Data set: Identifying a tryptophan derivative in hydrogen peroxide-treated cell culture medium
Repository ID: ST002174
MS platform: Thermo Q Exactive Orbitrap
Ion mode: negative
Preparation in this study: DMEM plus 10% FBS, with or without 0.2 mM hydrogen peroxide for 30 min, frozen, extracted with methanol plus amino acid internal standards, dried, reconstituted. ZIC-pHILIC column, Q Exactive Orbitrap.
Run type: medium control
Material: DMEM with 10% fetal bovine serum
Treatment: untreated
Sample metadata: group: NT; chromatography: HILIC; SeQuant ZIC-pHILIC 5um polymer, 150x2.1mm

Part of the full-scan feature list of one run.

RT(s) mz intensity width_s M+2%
202 157.0861 1.0e5 11 -
202 175.0971 5.7e4 8 -
202 183.1020 5.5e4 15 -
202 154.0864 4.7e4 8 -
202 96.0444 4.3e4 35 -
202 279.0334 4.1e4 12 -
202 138.0550 3.4e4 10 -
202 245.1394 3.1e4 9 -
202 135.0190 2.9e4 33 -
202 166.0978 2.7e4 22 -
202 146.0480 2.7e4 57 -
202 229.1081 2.4e4 9 -
204 174.0587 1.8e5 6 -
204 237.1342 1.4e5 6 -
204 202.1079 1.3e5 11 -
204 236.0926 8.6e4 9 -
204 199.0969 6.0e4 12 -
204 163.0756 5.9e4 6 -
204 149.0598 5.4e4 12 -
204 163.0392 5.0e4 12 -
204 169.0862 3.5e4 34 -
205 155.0705 9.0e4 18 -
205 325.1661 5.0e4 6 -
205 199.0607 4.1e4 8 -
205 140.0707 2.9e4 38 -
207 178.0264 3.0e4 13 -
208 94.9920 5.3e4 25 -
210 135.0441 1.4e5 9 -
210 129.0806 8.4e4 20 -
210 357.0620 4.9e4 19 -
211 169.0974 1.1e5 92 -
211 162.9592 7.7e4 143 -
211 219.0883 5.0e4 8 -
211 241.1205 4.1e4 48 -
211 132.0295 3.1e4 30 -
212 226.9781 1.5e5 10 -
212 206.0463 5.1e4 155 -
212 116.9275 3.7e4 52 -
212 233.1544 3.6e4 9 -
212 821.5778 2.6e4 17 -
212 160.9485 2.4e4 9 -
214 203.0569 4.1e4 22 -
214 268.0952 4.0e4 12 -
214 112.6542 3.9e4 9 -
214 192.0660 3.6e4 45 -
214 279.3430 3.4e4 20 -
214 98.9658 3.3e4 27 -
214 250.0444 3.2e4 7 -
214 113.3151 3.2e4 10 -
214 186.9986 3.1e4 20 -
214 120.6340 2.9e4 12 -
214 205.0836 2.8e4 9 -
215 213.9634 2.1e5 12 -
215 121.0283 1.5e5 17 -
215 168.0493 5.1e4 34 -
215 193.1075 4.9e4 22 -
215 628.5143 3.6e4 13 -
215 353.5435 3.4e4 23 -
215 101.0346 3.1e4 139 -
215 157.1311 2.9e4 17 -
215 115.4430 2.8e4 15 -
215 112.6548 2.8e4 11 -
215 125.0539 2.7e4 103 -
215 792.5433 2.7e4 33 -
215 100.5640 2.7e4 13 -
215 101.0233 2.7e4 36 -
215 283.1315 2.5e4 10 -
215 136.0394 2.5e4 24 -
216 164.0344 5.3e4 20 -
216 199.0064 5.0e4 21 -
216 220.0335 4.2e4 16 -
216 166.0976 2.8e4 15 -
218 106.0206 2.3e5 8 -
218 68.9845 9.2e4 14 -
218 151.0391 5.3e4 17 -
218 119.0477 4.3e4 12 -
218 250.0366 3.3e4 119 -
218 144.0445 2.8e4 9 -
218 94.9631 2.8e4 13 -
218 133.8866 2.4e4 20 -
219 135.0441 1.7e5 21 -
219 188.0346 1.5e5 24 -
219 143.0354 1.4e5 11 -
219 155.0354 1.3e5 7 -
219 69.0081 1.2e5 8 -
219 223.0733 9.7e4 11 -
219 179.0568 9.4e4 25 -
219 182.0466 8.2e4 8 -
219 199.0620 7.0e4 11 -
219 126.0298 5.4e4 29 -
219 181.0512 5.1e4 11 -
219 213.0778 5.0e4 23 -
219 123.0382 4.7e4 26 -
219 185.0574 4.5e4 20 -
219 178.0226 4.5e4 14 -
219 208.0624 4.4e4 18 -
219 212.0573 4.4e4 25 -
219 192.0771 4.3e4 5 -
219 296.1267 4.3e4 17 -
219 203.1046 4.3e4 30 -
219 244.0838 4.2e4 16 -
219 284.1268 4.2e4 16 -
219 143.0816 4.1e4 34 -
219 195.0881 4.1e4 17 -
219 222.0782 4.0e4 29 -
219 244.1202 4.0e4 41 -
219 195.0670 3.9e4 13 -
219 162.0301 3.9e4 49 -
219 230.0681 3.9e4 23 -
219 153.0772 3.9e4 9 -
219 259.0949 3.8e4 13 -
219 226.2686 3.8e4 17 -
219 217.0727 3.7e4 24 -
219 132.0307 3.7e4 11 -
219 96.0192 3.7e4 12 -
219 131.0608 3.7e4 25 -
219 83.0433 3.7e4 11 -
219 281.1158 3.7e4 9 -
219 108.0444 3.7e4 59 -
219 461.7716 3.6e4 16 -
219 162.0412 3.5e4 43 -
219 294.1111 3.5e4 8 -
219 242.1158 3.4e4 34 -
219 141.9228 3.4e4 47 -
219 146.9650 3.4e4 40 -
219 254.1045 3.1e4 8 -
219 139.9746 3.1e4 37 -
219 905.0715 2.9e4 11 -
219 245.0790 2.8e4 9 -
219 147.0747 2.8e4 33 -
219 194.0929 2.8e4 20 -
219 258.1109 2.7e4 26 -
219 209.0577 2.6e4 16 -
219 132.0831 2.6e4 48 -
220 172.9907 1.1e5 12 -
220 202.0286 8.1e4 17 -
220 158.0351 7.6e4 7 -
220 115.0291 6.5e4 14 -
220 141.0197 5.7e4 12 -
220 245.1156 5.0e4 21 -
220 246.0995 4.7e4 14 -
220 250.0846 4.6e4 51 -
220 256.0952 4.5e4 17 -
220 213.0553 4.1e4 20 -
220 217.0921 3.9e4 37 -
220 226.0925 3.7e4 16 -
220 240.8993 3.6e4 9 -
220 221.1041 3.5e4 28 -
220 129.0447 3.5e4 9 -
220 239.0684 3.5e4 11 -
220 150.0493 3.2e4 39 -
220 178.0978 3.2e4 8 -
220 138.0187 3.2e4 17 -
220 190.0615 3.1e4 22 -
220 258.0998 2.9e4 9 -
222 137.0234 8.2e4 19 -
222 204.9127 3.0e4 147 -
223 203.0763 2.8e4 24 -
223 325.1846 2.5e4 49 -
224 131.0703 1.0e5 36 -
224 171.0113 3.7e4 16 -
224 120.6341 3.6e4 6 -
224 180.0329 3.2e4 20 -
225 174.0553 3.5e4 13 -
227 160.0429 5.9e4 40 -
227 121.0522 3.3e4 14 -
228 91.0366 6.7e4 29 -
228 99.0077 2.8e4 25 -
229 149.0000 2.4e5 13 -
229 179.0108 2.5e4 9 -
231 91.0051 7.6e4 14 -
232 93.0003 2.2e5 20 -
232 93.0178 1.7e5 9 -
233 74.9897 2.2e5 17 -
233 147.0112 3.8e4 26 -
235 85.9985 2.8e4 43 -
236 134.0059 4.2e4 13 -
236 166.9776 4.1e4 12 -
237 98.9658 2.4e4 39 -
239 106.0601 1.7e5 12 -
239 107.0558 6.0e4 12 -
239 209.0451 5.4e4 49 -
240 172.9906 1.1e5 13 -
240 184.9673 3.6e4 39 -
240 135.9700 2.6e4 27 -
240 125.1078 2.5e4 15 -
241 305.0239 4.6e4 23 -
243 93.0179 1.1e5 11 -
244 128.0165 1.1e5 40 -
245 106.0996 4.2e4 8 -
245 105.9806 3.9e4 8 -
247 106.0596 2.3e5 16 -
248 107.0551 9.0e4 23 -
252 188.9856 8.5e4 10 -
253 135.0430 6.3e4 24 -
253 136.8621 5.5e4 8 -
253 136.0404 5.0e4 16 -
253 353.0494 4.2e4 24 -
253 131.0203 3.7e4 38 -
253 152.0377 2.5e4 27 -
255 106.0206 1.5e5 9 -
255 107.0156 5.9e4 8 -
255 94.9632 2.9e4 20 -
255 159.8859 2.7e4 19 -
255 154.9976 2.5e4 16 -
256 91.0390 4.7e4 50 -
256 159.0555 3.5e4 17 -
258 194.8680 2.3e5 12 -
258 125.8992 2.2e5 20 -
258 196.8662 2.0e5 14 -
258 205.8666 1.8e5 11 -
258 205.8321 1.4e5 14 -
258 203.8339 1.3e5 14 -
258 223.7981 8.8e4 15 -
258 127.8963 8.2e4 21 -
258 216.8298 7.9e4 12 -
258 136.8621 6.5e4 8 -
258 198.8644 4.6e4 11 -
258 296.7630 3.6e4 5 -
258 207.8649 3.4e4 9 -
258 96.9346 3.3e4 19 -
258 292.7673 3.2e4 8 -
258 285.7994 2.8e4 7 -
259 212.8343 2.5e5 14 -
259 214.8324 2.3e5 14 -
259 132.8668 2.3e5 23 -
259 203.8684 1.9e5 11 -
259 107.9330 1.3e5 19 -
259 221.8001 8.1e4 15 -
259 134.8651 6.3e4 21 -
259 225.7955 5.6e4 14 -
259 294.7652 4.4e4 11 -
259 277.0017 3.1e4 21 -
259 98.9480 2.9e4 5 -
260 195.9684 1.5e5 20 51
260 125.8981 1.5e5 21 -
260 134.8638 1.2e5 23 -
260 154.9415 1.1e5 23 -
260 233.9844 4.4e4 23 -
260 206.9321 3.8e4 24 -
260 126.0550 2.7e4 49 -
262 204.9343 7.2e4 23 -
262 156.9397 5.4e4 23 -
262 130.9301 5.2e4 19 -
262 194.9730 5.1e4 17 -
262 109.0189 2.9e4 60 -
262 163.9074 2.9e4 24 -
262 96.0318 2.7e4 94 -
262 85.0397 2.5e4 32 -
262 162.0857 2.5e4 26 -
264 144.0445 1.1e5 6 -
264 94.9967 2.7e4 13 -
266 136.8622 3.4e4 10 -
268 93.0178 7.6e4 43 -
268 125.0458 2.4e4 28 -
269 107.0150 1.1e5 21 -
269 164.8991 4.7e4 13 -
269 188.0823 3.9e4 29 -
269 173.0655 3.9e4 19 -
269 234.0994 3.8e4 31 -
269 214.0923 3.5e4 87 -
269 133.9907 2.9e4 14 -
269 186.0666 2.6e4 82 -
269 205.0838 2.5e4 19 -
269 147.0747 2.5e4 60 -
271 214.0730 1.8e5 21 -
271 143.0354 1.0e5 21 -
271 155.0354 1.0e5 13 -
271 69.0083 9.9e4 140 -
271 172.0702 8.6e4 29 -
271 224.0938 8.1e4 15 -
271 162.9020 7.6e4 14 -
271 257.1156 7.2e4 24 -
271 187.0983 6.2e4 11 -
271 114.0186 6.1e4 65 -
271 199.0620 6.1e4 20 -
271 215.1047 5.5e4 23 -
271 93.0448 5.2e4 23 -
271 232.0837 5.1e4 35 -
271 219.0884 5.1e4 14 -
271 115.0291 5.0e4 22 -
271 240.0889 4.7e4 13 -
271 268.0953 4.5e4 16 -
271 199.0812 4.5e4 11 -
271 124.0586 4.4e4 21 -
271 222.0782 4.3e4 11 -
271 93.0277 4.3e4 41 -
271 99.0554 4.2e4 44 -
271 244.1202 3.9e4 11 -
271 254.1158 3.7e4 14 -
271 186.0414 3.6e4 13 -
271 132.0305 3.6e4 11 -
271 203.0681 3.5e4 29 -
271 217.0727 3.3e4 37 -
271 141.0197 3.2e4 37 -
271 190.0615 3.1e4 34 -
271 109.0602 3.1e4 38 -
271 205.1089 3.1e4 59 -
271 199.0983 2.9e4 57 -
271 132.0831 2.9e4 32 -
271 279.1113 2.8e4 61 -
271 145.0590 2.7e4 79 -
271 249.0893 2.7e4 34 -
271 242.0796 2.7e4 34 -
271 263.1052 2.7e4 9 -
271 158.0813 2.6e4 65 -
271 259.0949 2.5e4 50 -
271 244.0838 2.5e4 62 -
271 203.0762 2.5e4 70 -
271 221.1040 2.5e4 20 -
271 188.0652 2.5e4 22 -
271 103.0291 2.4e4 43 -
271 254.1046 2.4e4 18 -
271 294.1112 2.4e4 10 -
271 146.0480 2.4e4 47 -
271 149.0347 2.4e4 29 -
271 97.0033 2.4e4 18 -
272 144.0446 1.7e5 14 -
272 190.0537 1.1e5 49 -
272 80.0243 7.9e4 30 -
272 179.0567 7.3e4 14 -
272 179.0930 6.5e4 48 -
272 266.1161 5.9e4 19 -
272 120.0431 4.2e4 37 -
272 85.0032 3.1e4 10 -
272 110.0712 2.9e4 51 -
272 122.0363 2.9e4 20 -
272 226.0924 2.9e4 39 -
272 206.1042 2.6e4 33 -
272 232.1202 2.6e4 23 -
272 284.1267 2.4e4 39 -
272 185.0655 2.4e4 24 -
272 183.0517 2.4e4 92 -
272 296.1268 2.4e4 10 -
273 107.0555 1.1e5 21 -
273 178.0502 9.5e4 47 -
273 162.0553 6.3e4 28 -
273 203.1045 2.8e4 38 -
273 156.9421 2.8e4 35 -
273 150.0493 2.4e4 87 -
276 190.0504 3.2e4 29 -
277 172.0396 1.4e5 42 -
277 105.0585 4.2e4 73 -
277 329.0929 3.2e4 34 -
278 233.1544 2.7e4 340 -
281 111.0382 3.5e4 61 -
281 217.1088 2.8e4 96 -
282 107.0157 6.7e4 26 -
282 166.0807 4.7e4 30 -
283 162.0412 2.9e4 54 -
286 106.0204 2.3e5 6 -
286 94.9631 3.3e4 24 -
287 119.0352 6.6e4 78 -
288 176.0379 8.0e4 34 -
288 137.0822 5.9e4 25 -
288 106.0995 4.2e4 12 -
288 242.0126 3.6e4 15 -
288 123.0565 3.3e4 14 -
292 121.0284 8.3e4 5 -
293 186.1128 9.0e4 43 -
293 117.0546 8.4e4 33 -
295 93.0179 5.8e4 106 -
295 146.0271 5.4e4 35 -
297 121.0284 8.0e4 8 -
297 135.9699 2.5e4 48 -
301 228.9315 4.4e4 140 -
301 267.0909 3.3e4 38 -
301 220.9359 2.6e4 39 -
301 144.0656 2.6e4 40 -
302 213.0116 4.6e4 29 -
305 107.0551 8.2e4 17 -
306 121.0284 7.6e4 57 -
306 120.0569 3.7e4 25 -
306 298.9136 3.6e4 122 -
306 91.0389 3.5e4 13 -
306 296.1267 2.8e4 34 -
306 82.0480 2.7e4 13 -
306 358.8810 2.7e4 33 -
306 231.1347 2.4e4 39 -
307 257.0680 3.0e4 24 -
307 122.0361 2.6e4 13 -
313 106.0204 1.8e5 23 -
313 137.0346 1.5e5 34 -
313 143.0353 7.1e4 15 -
313 91.0389 3.5e4 11 -
313 146.0601 3.4e4 24 -
313 170.0715 2.6e4 5 -
313 249.0894 2.6e4 11 -
314 106.0601 1.7e5 8 -
317 248.9974 7.7e4 20 -
318 188.9386 6.8e4 130 -
324 112.0159 3.5e4 17 -
324 122.0237 3.4e4 65 -
328 82.0288 2.5e5 90 -
328 91.0390 4.3e4 58 -
330 154.0136 2.4e5 17 -
330 204.0660 1.6e5 22 -
330 164.0345 9.0e4 20 -
331 166.9565 6.3e4 149 -
331 141.9228 2.4e4 115 -
